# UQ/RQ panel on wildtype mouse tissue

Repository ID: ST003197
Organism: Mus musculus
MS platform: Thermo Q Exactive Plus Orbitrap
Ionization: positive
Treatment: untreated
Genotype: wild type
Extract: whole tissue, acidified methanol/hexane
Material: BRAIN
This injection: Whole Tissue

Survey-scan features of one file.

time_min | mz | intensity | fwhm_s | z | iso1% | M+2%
4.70 | 616.466 | 3.9e4 | 309 | 1 | 40 | -
4.70 | 905.600 | 3.7e4 | 3 | - | - | -
4.70 | 796.540 | 3.7e4 | 5 | - | - | -
4.70 | 633.413 | 3.7e4 | 4 | - | - | -
4.70 | 775.035 | 3.6e4 | 2 | - | - | -
4.70 | 694.491 | 3.3e4 | 2 | - | - | -
4.70 | 760.679 | 2.1e4 | 4 | - | - | -
4.70 | 746.532 | 1.8e4 | 4 | - | - | -
4.70 | 791.551 | 3.9e4 | 4 | - | - | -
4.70 | 777.569 | 3.6e4 | 6 | - | - | -
4.70 | 749.532 | 2.7e4 | 3 | - | - | -
4.70 | 670.417 | 2.4e4 | 4 | - | - | -
4.70 | 730.424 | 2.1e4 | 30 | - | - | -
4.70 | 643.368 | 1.9e4 | 12 | - | - | -
4.71 | 878.690 | 3.3e4 | 2 | - | - | -
4.72 | 651.652 | 5.5e4 | 6 | - | - | -
4.72 | 938.759 | 4.7e4 | 13 | - | - | -
4.72 | 854.717 | 4.7e4 | 2 | - | - | -
4.72 | 674.506 | 4.6e4 | 2 | - | - | -
4.72 | 748.555 | 2.6e4 | 21 | - | - | -
4.72 | 634.630 | 2.1e4 | 5 | - | - | -
4.73 | 785.682 | 5.7e4 | 7 | - | - | -
4.73 | 600.561 | 5.5e4 | 4 | 1 | 62 | -
4.73 | 926.750 | 5.4e4 | 4 | - | - | -
4.73 | 883.682 | 4.5e4 | 7 | - | - | -
4.73 | 904.569 | 4.1e4 | 15 | - | - | -
4.73 | 760.205 | 2.4e4 | 3 | - | - | -
4.73 | 728.615 | 2.3e4 | 4 | - | - | -
4.73 | 762.199 | 1.7e4 | 2 | - | - | -
4.74 | 952.793 | 5.8e4 | 3 | - | - | -
4.74 | 679.458 | 4.9e4 | 4 | - | - | -
4.74 | 857.742 | 4.8e4 | 8 | - | - | -
4.74 | 761.203 | 2.2e4 | 3 | - | - | -
4.76 | 625.612 | 3.5e4 | 10 | - | - | -
4.76 | 979.814 | 2.5e4 | 2 | - | - | -
4.76 | 890.763 | 1.6e4 | 3 | - | - | -
4.77 | 619.613 | 5.6e4 | 5 | - | - | -
4.77 | 644.498 | 4.6e4 | 307 | - | - | -
4.77 | 957.740 | 4.3e4 | 7 | - | - | -
4.77 | 899.751 | 4.3e4 | 6 | - | - | -
4.77 | 722.660 | 4.0e4 | 9 | - | - | -
4.77 | 716.659 | 4.0e4 | 3 | - | - | -
4.77 | 692.648 | 3.6e4 | 6 | - | - | -
4.77 | 668.635 | 3.3e4 | 6 | - | - | -
4.77 | 778.705 | 3.3e4 | 9 | - | - | -
4.77 | 888.763 | 2.5e4 | 6 | - | - | -
4.77 | 983.768 | 2.4e4 | 6 | - | - | -
4.77 | 770.667 | 2.4e4 | 2 | - | - | -
4.77 | 873.745 | 2.4e4 | 6 | - | - | -
4.77 | 742.645 | 2.2e4 | 4 | - | - | -
4.77 | 685.584 | 2.2e4 | 4 | - | - | -
4.77 | 705.512 | 2.1e4 | 18 | - | - | -
4.77 | 656.532 | 1.9e4 | 14 | - | - | -
4.77 | 765.699 | 1.7e4 | 3 | - | - | -
4.77 | 608.582 | 1.6e4 | 6 | - | - | -
4.78 | 840.708 | 5.6e4 | 4 | - | - | -
4.78 | 946.770 | 5.2e4 | 4 | 1 | 64 | -
4.78 | 761.583 | 4.1e4 | 4 | - | - | -
4.78 | 878.741 | 3.4e4 | 6 | - | - | -
4.78 | 971.753 | 3.2e4 | 21 | - | - | -
4.78 | 689.524 | 3.2e4 | 6 | - | - | -
4.78 | 719.540 | 2.8e4 | 12 | 1 | 50 | -
4.78 | 658.511 | 2.7e4 | 242 | 1 | 63 | -
4.78 | 660.494 | 2.5e4 | 192 | - | - | -
4.78 | 956.757 | 2.3e4 | 6 | - | - | -
4.78 | 754.634 | 1.9e4 | 3 | - | - | -
4.78 | 675.506 | 1.9e4 | 4 | - | - | -
4.78 | 643.522 | 1.7e4 | 4 | - | - | -
4.79 | 854.707 | 4.8e4 | 6 | - | - | -
4.79 | 964.804 | 3.1e4 | 6 | - | - | -
4.79 | 750.648 | 3.1e4 | 3 | - | - | -
4.79 | 729.573 | 2.7e4 | 4 | - | - | -
4.79 | 968.756 | 2.4e4 | 4 | - | - | -
4.79 | 735.527 | 2.3e4 | 6 | - | - | -
4.79 | 732.552 | 2.1e4 | 4 | - | - | -
4.79 | 880.767 | 2.0e4 | 3 | - | - | -
4.79 | 652.538 | 2.0e4 | 4 | 1 | 54 | -
4.79 | 665.634 | 1.9e4 | 7 | - | - | -
4.79 | 655.387 | 1.5e4 | 6 | 1 | 48 | -
4.80 | 602.588 | 5.8e4 | 6 | - | - | -
4.80 | 941.732 | 5.8e4 | 6 | - | - | -
4.80 | 927.737 | 5.3e4 | 9 | - | - | -
4.80 | 912.739 | 4.6e4 | 7 | - | - | -
4.80 | 915.731 | 4.3e4 | 9 | - | - | -
4.80 | 621.448 | 3.8e4 | 9 | - | - | -
4.80 | 698.602 | 3.7e4 | 9 | 1 | 71 | -
4.80 | 962.800 | 3.6e4 | 4 | - | - | -
4.80 | 969.751 | 3.4e4 | 10 | - | - | -
4.80 | 760.569 | 2.9e4 | 16 | - | - | -
4.80 | 677.477 | 2.9e4 | 5 | - | - | -
4.80 | 730.570 | 2.9e4 | 4 | - | - | -
4.80 | 664.619 | 2.7e4 | 4 | - | - | -
4.80 | 626.512 | 2.4e4 | 4 | - | - | -
4.80 | 787.693 | 2.2e4 | 6 | - | - | -
4.80 | 700.558 | 2.0e4 | 9 | - | - | -
4.80 | 746.554 | 1.9e4 | 6 | - | - | -
4.80 | 706.514 | 1.8e4 | 7 | - | - | -
4.80 | 655.382 | 1.7e4 | 46 | 1 | 43 | -
4.81 | 936.777 | 5.4e4 | 6 | - | - | -
4.81 | 724.615 | 2.8e4 | 7 | - | - | -
4.81 | 667.646 | 2.6e4 | 9 | - | - | -
4.81 | 882.708 | 2.4e4 | 6 | - | - | -
4.81 | 626.612 | 2.4e4 | 4 | - | - | -
4.81 | 762.702 | 2.1e4 | 4 | - | - | -
4.81 | 725.608 | 2.1e4 | 6 | - | - | -
4.81 | 922.591 | 1.7e4 | 15 | - | - | -
4.81 | 726.623 | 1.6e4 | 4 | - | - | -
4.81 | 619.443 | 1.5e4 | 5 | - | - | -
4.82 | 884.722 | 5.4e4 | 8 | - | - | -
4.82 | 801.658 | 4.7e4 | 5 | - | - | -
4.82 | 672.628 | 4.7e4 | 5 | 1 | 57 | 29
4.82 | 890.653 | 3.3e4 | 3 | - | - | -
4.82 | 902.740 | 3.1e4 | 9 | - | - | -
4.82 | 688.624 | 1.5e4 | 7 | - | - | -
4.83 | 889.669 | 5.7e4 | 6 | - | - | -
4.83 | 627.490 | 2.5e4 | 2 | - | - | -
4.83 | 908.593 | 2.5e4 | 9 | - | - | -
4.83 | 619.530 | 2.1e4 | 6 | - | - | -
4.83 | 617.583 | 2.0e4 | 3 | - | - | -
4.83 | 759.565 | 1.9e4 | 7 | - | - | -
4.84 | 651.549 | 2.9e4 | 5 | 1 | 43 | -
4.84 | 772.576 | 2.7e4 | 2 | - | - | -
4.84 | 728.611 | 2.5e4 | 5 | - | - | -
4.84 | 759.546 | 2.0e4 | 4 | - | - | -
4.84 | 786.686 | 1.9e4 | 6 | - | - | -
4.84 | 704.529 | 1.9e4 | 7 | - | - | -
4.85 | 885.721 | 4.8e4 | 3 | 1 | 72 | -
4.85 | 692.664 | 2.9e4 | 7 | - | - | -
4.85 | 785.563 | 2.4e4 | 4 | - | - | -
4.85 | 733.548 | 2.1e4 | 10 | 1 | 67 | -
4.85 | 605.416 | 1.6e4 | 8 | - | - | -
4.86 | 636.640 | 4.4e4 | 14 | - | - | -
4.86 | 712.616 | 4.3e4 | 8 | 1 | 68 | -
4.86 | 831.726 | 4.1e4 | 10 | - | - | -
4.86 | 940.749 | 3.5e4 | 13 | - | - | -
4.86 | 730.673 | 3.4e4 | 4 | - | - | -
4.86 | 717.559 | 3.3e4 | 11 | 1 | 41 | -
4.86 | 879.610 | 3.2e4 | 10 | - | - | -
4.86 | 666.462 | 2.8e4 | 7 | - | - | -
4.86 | 767.666 | 2.4e4 | 9 | - | - | -
4.86 | 640.616 | 1.8e4 | 6 | - | - | -
4.87 | 939.731 | 4.7e4 | 4 | - | - | -
4.87 | 960.772 | 4.7e4 | 2 | - | - | -
4.87 | 935.746 | 4.3e4 | 3 | - | - | -
4.87 | 762.696 | 3.4e4 | 7 | 1 | 68 | -
4.87 | 806.649 | 3.2e4 | 10 | 1 | 50 | -
4.87 | 766.518 | 2.9e4 | 7 | - | - | -
4.87 | 980.811 | 2.7e4 | 4 | 1 | 61 | -
4.87 | 703.546 | 2.5e4 | 7 | - | - | -
4.87 | 882.740 | 2.4e4 | 3 | - | - | -
4.87 | 976.776 | 2.0e4 | 7 | - | - | -
4.87 | 630.461 | 1.8e4 | 4 | 1 | 53 | -
4.87 | 880.634 | 1.7e4 | 7 | - | - | -
4.87 | 730.554 | 1.7e4 | 3 | - | - | -
4.88 | 954.795 | 4.3e4 | 3 | 1 | 76 | 70
4.88 | 804.711 | 3.5e4 | 5 | 1 | 52 | -
4.88 | 735.546 | 1.5e4 | 7 | - | - | -
4.89 | 821.650 | 4.2e4 | 4 | - | - | -
4.89 | 780.691 | 2.9e4 | 4 | - | - | -
4.89 | 887.736 | 2.6e4 | 6 | - | - | -
4.89 | 694.668 | 2.2e4 | 12 | - | - | -
4.89 | 708.669 | 2.0e4 | 5 | - | - | -
4.90 | 899.729 | 4.0e4 | 4 | - | - | -
4.90 | 831.721 | 3.8e4 | 7 | - | - | -
4.90 | 915.701 | 3.4e4 | 7 | - | - | -
4.90 | 881.644 | 3.3e4 | 12 | - | - | -
4.90 | 967.718 | 2.1e4 | 8 | - | - | -
4.90 | 633.546 | 2.0e4 | 2 | - | - | -
4.90 | 890.781 | 1.7e4 | 6 | - | - | -
4.90 | 803.696 | 1.7e4 | 7 | - | - | -
4.91 | 941.720 | 5.7e4 | 9 | - | - | -
4.91 | 607.528 | 5.7e4 | 4 | - | - | -
4.91 | 985.773 | 2.9e4 | 14 | - | - | -
4.91 | 901.711 | 2.9e4 | 6 | - | - | -
4.91 | 665.572 | 2.8e4 | 3 | - | - | -
4.91 | 840.702 | 2.7e4 | 5 | - | - | -
4.91 | 719.545 | 1.6e4 | 20 | 2 | 71 | -
4.92 | 763.581 | 5.5e4 | 4 | - | - | -
4.92 | 937.740 | 5.4e4 | 12 | - | - | -
4.92 | 686.638 | 5.2e4 | 5 | - | - | -
4.92 | 668.638 | 2.4e4 | 7 | - | - | -
4.92 | 687.632 | 2.4e4 | 6 | 1 | 46 | -
4.92 | 736.682 | 2.3e4 | 17 | - | - | -
4.92 | 862.759 | 2.2e4 | 6 | - | - | -
4.92 | 643.513 | 1.4e4 | 7 | - | - | -
4.93 | 898.758 | 4.3e4 | 39 | - | - | -
4.93 | 801.676 | 3.6e4 | 26 | - | - | -
4.93 | 785.685 | 3.4e4 | 12 | - | - | -
4.93 | 892.673 | 3.0e4 | 5 | - | - | -
4.93 | 952.751 | 2.6e4 | 8 | - | - | -
4.93 | 713.634 | 2.5e4 | 6 | 1 | 45 | 29
4.93 | 667.652 | 1.9e4 | 7 | - | - | -
4.93 | 747.553 | 1.5e4 | 6 | - | - | -
4.93 | 768.641 | 1.5e4 | 3 | - | - | -
4.94 | 870.737 | 4.1e4 | 6 | - | - | -
4.94 | 780.681 | 3.3e4 | 4 | 1 | 54 | -
4.94 | 914.744 | 3.3e4 | 14 | - | - | -
4.94 | 631.544 | 2.9e4 | 4 | - | - | -
4.94 | 716.553 | 2.9e4 | 212 | - | - | -
4.94 | 847.649 | 2.2e4 | 5 | - | - | -
4.94 | 966.834 | 2.1e4 | 6 | - | - | -
4.94 | 768.113 | 2.0e4 | 4 | - | - | -
4.95 | 918.699 | 4.2e4 | 5 | - | - | -
4.95 | 778.658 | 4.0e4 | 3 | - | - | -
4.95 | 718.666 | 3.9e4 | 5 | 1 | 55 | -
4.95 | 764.703 | 2.6e4 | 6 | - | - | -
4.95 | 648.475 | 2.5e4 | 6 | - | - | -
4.96 | 609.600 | 5.2e4 | 17 | - | - | -
4.96 | 878.745 | 5.1e4 | 12 | 1 | 65 | -
4.96 | 783.625 | 4.9e4 | 3 | - | - | -
4.96 | 757.591 | 4.8e4 | 6 | 1 | 61 | -
4.96 | 647.460 | 4.5e4 | 3 | - | - | -
4.96 | 969.768 | 4.0e4 | 4 | 1 | 89 | -
4.96 | 753.645 | 3.9e4 | 4 | - | - | -
4.96 | 642.513 | 2.7e4 | 46 | - | - | -
4.96 | 668.627 | 2.6e4 | 4 | - | - | -
4.96 | 754.658 | 2.5e4 | 5 | 1 | 76 | 43
4.96 | 702.534 | 2.4e4 | 46 | - | - | -
4.96 | 920.581 | 2.1e4 | 18 | - | - | -
4.96 | 671.605 | 1.9e4 | 7 | - | - | -
4.96 | 680.587 | 1.8e4 | 5 | 1 | 44 | -
4.97 | 837.695 | 5.5e4 | 7 | - | - | -
4.97 | 930.772 | 5.0e4 | 7 | - | - | -
4.97 | 884.708 | 4.8e4 | 13 | - | - | -
4.97 | 726.629 | 4.3e4 | 6 | 1 | 66 | -
4.97 | 900.721 | 4.1e4 | 10 | - | - | -
4.97 | 906.795 | 4.0e4 | 12 | - | - | -
4.97 | 686.429 | 3.9e4 | 7 | - | - | -
4.97 | 872.753 | 3.8e4 | 17 | 1 | 61 | -
4.97 | 932.812 | 3.0e4 | 6 | - | - | -
4.97 | 732.562 | 2.8e4 | 4 | - | - | -
4.97 | 661.500 | 2.6e4 | 28 | 1 | 45 | -
4.97 | 905.759 | 2.6e4 | 3 | - | - | -
4.97 | 673.525 | 2.1e4 | 23 | - | - | -
4.97 | 747.567 | 1.6e4 | 3 | - | - | -
4.97 | 696.653 | 1.6e4 | 22 | - | - | -
4.98 | 731.587 | 3.6e4 | 6 | - | - | -
4.98 | 665.657 | 3.2e4 | 2 | - | - | -
4.98 | 931.745 | 2.5e4 | 6 | - | - | -
4.98 | 748.553 | 2.4e4 | 22 | - | - | -
4.98 | 797.136 | 2.3e4 | 6 | - | - | -
4.99 | 948.801 | 4.1e4 | 4 | - | - | -
4.99 | 956.756 | 3.5e4 | 7 | - | - | -
4.99 | 840.716 | 2.7e4 | 4 | - | - | -
4.99 | 611.352 | 2.3e4 | 7 | - | - | -
4.99 | 706.668 | 2.0e4 | 12 | - | - | -
4.99 | 993.688 | 2.0e4 | 4 | - | - | -
4.99 | 677.486 | 1.9e4 | 10 | - | - | -
4.99 | 601.477 | 1.6e4 | 18 | - | - | -
5.00 | 642.606 | 5.3e4 | 6 | 1 | 53 | -
5.00 | 605.528 | 5.0e4 | 16 | - | - | -
5.00 | 664.673 | 4.5e4 | 14 | - | - | -
5.00 | 950.814 | 3.4e4 | 8 | - | - | -
5.00 | 957.742 | 2.7e4 | 2 | - | - | -
5.00 | 906.606 | 2.5e4 | 6 | - | - | -
5.00 | 777.586 | 2.3e4 | 9 | - | - | -
5.00 | 880.757 | 2.2e4 | 15 | - | - | -
5.00 | 743.654 | 1.6e4 | 3 | - | - | -
5.00 | 619.432 | 1.5e4 | 18 | - | - | -
5.01 | 621.544 | 5.7e4 | 4 | - | - | -
5.01 | 688.525 | 3.2e4 | 297 | 1 | 57 | 67
5.01 | 826.156 | 2.0e4 | 4 | - | - | -
5.02 | 825.689 | 5.2e4 | 11 | - | - | -
5.02 | 901.707 | 4.7e4 | 6 | - | - | -
5.02 | 761.575 | 4.6e4 | 6 | - | - | -
5.02 | 924.782 | 4.5e4 | 6 | - | - | -
5.02 | 818.723 | 3.5e4 | 5 | 1 | 54 | -
5.02 | 788.622 | 3.1e4 | 3 | - | - | -
5.02 | 762.566 | 2.9e4 | 9 | - | - | -
5.02 | 618.611 | 2.5e4 | 9 | - | - | -
5.02 | 646.619 | 2.3e4 | 26 | - | - | -
5.02 | 751.531 | 2.3e4 | 7 | - | - | -
5.02 | 984.781 | 1.7e4 | 4 | - | - | -
5.02 | 617.489 | 1.5e4 | 11 | - | - | -
5.02 | 632.477 | 1.5e4 | 22 | - | - | -
5.03 | 722.505 | 5.7e4 | 25 | 1 | 48 | -
5.03 | 674.632 | 5.6e4 | 5 | 1 | 60 | 25
5.03 | 962.801 | 4.0e4 | 7 | 1 | 62 | -
5.03 | 760.576 | 2.5e4 | 9 | - | - | -
5.03 | 665.674 | 2.2e4 | 6 | - | - | -
5.03 | 645.510 | 2.1e4 | 8 | 1 | 31 | -
5.03 | 990.852 | 2.0e4 | 5 | - | - | -
5.03 | 734.690 | 1.8e4 | 14 | - | - | -
5.03 | 834.229 | 1.8e4 | 4 | 1 | 82 | -
5.03 | 738.506 | 1.7e4 | 2 | - | - | -
5.03 | 767.536 | 1.7e4 | 20 | - | - | -
5.04 | 915.730 | 5.1e4 | 7 | - | - | -
5.04 | 916.716 | 3.3e4 | 9 | - | - | -
5.04 | 614.486 | 3.0e4 | 76 | - | - | -
5.04 | 945.730 | 2.9e4 | 10 | - | - | -
5.04 | 654.648 | 2.5e4 | 15 | 1 | 25 | -
5.04 | 855.178 | 2.5e4 | 5 | - | - | -
5.04 | 769.542 | 2.2e4 | 2 | - | - | -
5.04 | 802.696 | 2.0e4 | 12 | - | - | -
5.04 | 904.591 | 1.9e4 | 24 | - | - | -
5.04 | 949.684 | 1.8e4 | 3 | - | - | -
5.05 | 967.757 | 3.4e4 | 5 | 1 | 79 | -
5.05 | 633.632 | 3.3e4 | 7 | - | - | -
5.05 | 732.677 | 2.8e4 | 5 | 1 | 52 | -
5.05 | 857.678 | 2.8e4 | 5 | - | - | -
5.05 | 774.590 | 2.0e4 | 6 | - | - | -
5.05 | 742.524 | 1.8e4 | 4 | 1 | 69 | -
5.05 | 741.527 | 1.7e4 | 4 | - | - | -
5.06 | 855.703 | 2.4e4 | 6 | - | - | -
5.06 | 934.683 | 2.0e4 | 4 | - | - | -
5.06 | 733.553 | 1.6e4 | 16 | - | - | -
5.07 | 815.700 | 4.9e4 | 10 | - | - | -
5.07 | 987.788 | 3.0e4 | 8 | - | - | -
5.07 | 991.732 | 2.7e4 | 3 | - | - | -
5.07 | 773.433 | 2.4e4 | 5 | - | - | -
5.07 | 820.623 | 1.9e4 | 6 | - | - | -
5.07 | 750.702 | 1.5e4 | 9 | - | - | -
5.07 | 764.532 | 1.5e4 | 3 | - | - | -
5.08 | 884.198 | 2.0e4 | 6 | - | - | -
5.09 | 783.665 | 2.5e4 | 7 | - | - | -
5.09 | 706.514 | 2.2e4 | 9 | - | - | -
5.10 | 913.742 | 5.8e4 | 23 | - | - | -
5.10 | 914.765 | 3.3e4 | 10 | - | - | -
5.10 | 864.630 | 2.7e4 | 11 | - | - | -
5.10 | 780.691 | 2.5e4 | 10 | - | - | -
5.11 | 868.700 | 4.3e4 | 18 | - | - | -
5.11 | 705.506 | 2.9e4 | 5 | - | - | -
5.11 | 913.220 | 2.5e4 | 5 | - | - | -
5.11 | 786.610 | 2.4e4 | 7 | 1 | 77 | -
5.11 | 931.787 | 1.9e4 | 7 | - | - | -
5.11 | 906.607 | 1.8e4 | 10 | - | - | -
5.11 | 755.679 | 1.6e4 | 17 | - | - | -
5.11 | 708.633 | 1.5e4 | 6 | - | - | -
5.12 | 606.620 | 4.3e4 | 5 | 1 | 34 | -
5.12 | 837.677 | 3.6e4 | 12 | - | - | -
5.12 | 916.695 | 3.0e4 | 3 | - | - | -
5.12 | 889.662 | 2.5e4 | 3 | - | - | -
5.12 | 751.543 | 2.4e4 | 5 | - | - | -
5.12 | 635.563 | 2.1e4 | 4 | - | - | -
5.12 | 644.605 | 1.5e4 | 6 | - | - | -
5.13 | 886.736 | 5.0e4 | 22 | 1 | 68 | -
5.13 | 838.679 | 3.6e4 | 2 | - | - | -
5.13 | 764.701 | 1.9e4 | 6 | - | - | -
5.13 | 749.554 | 1.8e4 | 20 | - | - | -
5.13 | 678.677 | 1.7e4 | 16 | - | - | -
5.13 | 774.582 | 1.6e4 | 6 | - | - | -
5.15 | 688.647 | 3.4e4 | 4 | 1 | 54 | -
5.15 | 860.729 | 2.8e4 | 4 | - | - | -
5.15 | 780.681 | 2.7e4 | 9 | - | - | -
5.15 | 668.634 | 2.5e4 | 11 | - | - | -
5.15 | 744.581 | 2.5e4 | 8 | - | - | -
5.15 | 754.659 | 2.0e4 | 7 | - | - | -
5.15 | 859.716 | 1.7e4 | 2 | - | - | -
5.16 | 876.727 | 5.2e4 | 7 | 1 | 59 | -
5.16 | 929.764 | 4.4e4 | 21 | - | - | -
5.16 | 958.768 | 3.5e4 | 6 | 1 | 60 | -
5.16 | 855.657 | 2.8e4 | 6 | - | - | -
5.16 | 879.767 | 2.5e4 | 10 | - | - | -
5.16 | 785.655 | 2.4e4 | 4 | - | - | -
5.16 | 761.589 | 1.9e4 | 10 | - | - | -
5.16 | 755.686 | 1.9e4 | 8 | - | - | -
5.16 | 963.700 | 1.8e4 | 4 | - | - | -
5.16 | 942.238 | 1.8e4 | 6 | - | - | -
5.16 | 677.491 | 1.5e4 | 6 | - | - | -
5.17 | 686.436 | 2.9e4 | 7 | - | - | -
5.17 | 783.675 | 2.6e4 | 5 | - | - | -
5.17 | 746.690 | 2.0e4 | 6 | 1 | 54 | -
5.17 | 703.532 | 1.8e4 | 10 | - | - | -
5.17 | 775.587 | 1.8e4 | 7 | - | - | -
5.18 | 933.697 | 5.4e4 | 9 | 1 | 45 | -
5.18 | 941.729 | 5.1e4 | 5 | - | - | -
5.18 | 940.748 | 4.2e4 | 2 | - | - | -
5.18 | 992.765 | 3.5e4 | 4 | - | - | -
5.18 | 993.789 | 2.5e4 | 6 | - | - | -
5.18 | 687.548 | 1.7e4 | 9 | - | - | -
5.18 | 731.485 | 1.7e4 | 4 | - | - | -
5.18 | 746.701 | 1.6e4 | 6 | 1 | 66 | 95
5.18 | 854.723 | 1.5e4 | 4 | - | - | -
5.18 | 994.778 | 1.5e4 | 4 | - | - | -
5.18 | 678.687 | 1.5e4 | 6 | - | - | -
5.19 | 890.781 | 1.7e4 | 4 | - | - | -
5.19 | 973.749 | 1.5e4 | 4 | - | - | -
5.20 | 874.771 | 1.5e4 | 8 | - | - | -
5.20 | 696.657 | 1.5e4 | 9 | - | - | -
5.21 | 970.764 | 3.3e4 | 6 | - | - | -
5.21 | 682.486 | 2.2e4 | 32 | - | - | -
5.21 | 957.772 | 1.7e4 | 6 | - | - | -
5.22 | 796.680 | 3.9e4 | 12 | 1 | 52 | -
5.22 | 738.516 | 2.1e4 | 17 | - | - | -
5.22 | 934.813 | 2.0e4 | 4 | - | - | -
5.22 | 950.825 | 2.0e4 | 4 | - | - | -
5.22 | 933.800 | 1.9e4 | 8 | - | - | -
5.22 | 861.732 | 1.7e4 | 10 | - | - | -
5.22 | 662.640 | 1.7e4 | 8 | - | - | -
5.23 | 872.763 | 2.8e4 | 24 | - | - | -
5.23 | 751.530 | 2.2e4 | 20 | - | - | -
5.23 | 838.717 | 1.7e4 | 3 | - | - | -
5.23 | 817.468 | 1.5e4 | 22 | - | - | -
5.24 | 773.630 | 5.8e4 | 4 | - | - | -
5.24 | 880.775 | 4.2e4 | 14 | 1 | 57 | -
5.24 | 774.617 | 3.4e4 | 5 | - | - | -
5.24 | 924.777 | 2.9e4 | 7 | - | - | -
5.24 | 750.516 | 2.6e4 | 43 | - | - | -
5.24 | 946.753 | 2.0e4 | 7 | - | - | -
5.24 | 601.469 | 1.8e4 | 6 | - | - | -
